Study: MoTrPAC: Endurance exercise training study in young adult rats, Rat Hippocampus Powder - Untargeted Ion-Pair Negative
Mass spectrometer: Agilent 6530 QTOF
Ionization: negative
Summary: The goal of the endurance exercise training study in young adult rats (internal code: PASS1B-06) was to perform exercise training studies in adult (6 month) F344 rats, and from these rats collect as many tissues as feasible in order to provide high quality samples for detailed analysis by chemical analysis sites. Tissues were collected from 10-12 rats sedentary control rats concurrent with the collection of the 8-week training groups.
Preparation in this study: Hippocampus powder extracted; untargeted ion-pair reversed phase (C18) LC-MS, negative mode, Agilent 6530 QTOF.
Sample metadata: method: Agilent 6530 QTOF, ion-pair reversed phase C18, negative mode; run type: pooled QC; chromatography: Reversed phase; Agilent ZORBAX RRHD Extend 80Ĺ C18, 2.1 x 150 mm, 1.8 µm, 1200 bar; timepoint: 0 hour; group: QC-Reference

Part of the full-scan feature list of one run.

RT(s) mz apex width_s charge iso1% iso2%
927 696.405 1.4e3 6 - - -
927 693.429 1.3e3 5 - - -
927 590.155 1.3e3 8 - - -
927 920.272 1.1e3 7 - - -
927 829.344 1.1e3 8 - - -
927 938.573 1.1e3 5 - - -
928 655.471 4.7e3 6 1 56 28
928 685.444 4.6e3 5 1 35 -
928 688.418 4.5e3 5 1 32 -
928 491.239 4.1e3 7 1 39 -
928 984.152 3.2e3 5 1 39 -
928 907.543 2.9e3 5 1 33 -
928 584.205 2.8e3 7 1 37 -
928 933.560 2.8e3 6 1 58 -
928 615.406 2.4e3 5 - - -
928 539.431 2.1e3 16 - - -
928 587.179 2.1e3 7 - - -
928 315.233 1.6e3 4 - - -
928 904.566 1.5e3 8 1 66 -
928 930.584 1.4e3 7 - - -
928 1018.536 1.3e3 5 - - -
929 607.494 3.7e3 5 1 46 -
929 497.187 3.3e3 6 - - -
929 509.147 2.8e3 6 - - -
929 579.193 2.0e3 5 - - -
929 762.432 1.9e3 4 - - -
929 457.401 1.6e3 10 - - -
929 573.242 1.6e3 6 - - -
929 953.664 1.5e3 4 - - -
929 602.425 1.4e3 11 - - -
929 596.355 1.2e3 7 - - -
929 484.286 1.1e3 7 - - -
930 854.253 4.0e3 5 - - -
930 769.276 4.0e3 5 1 44 -
930 939.231 2.6e3 5 - - -
930 576.217 2.1e3 6 - - -
930 439.273 1.7e3 5 - - -
930 1109.187 1.6e3 5 - - -
930 1194.162 1.3e3 5 - - -
930 1094.653 1.3e3 4 - - -
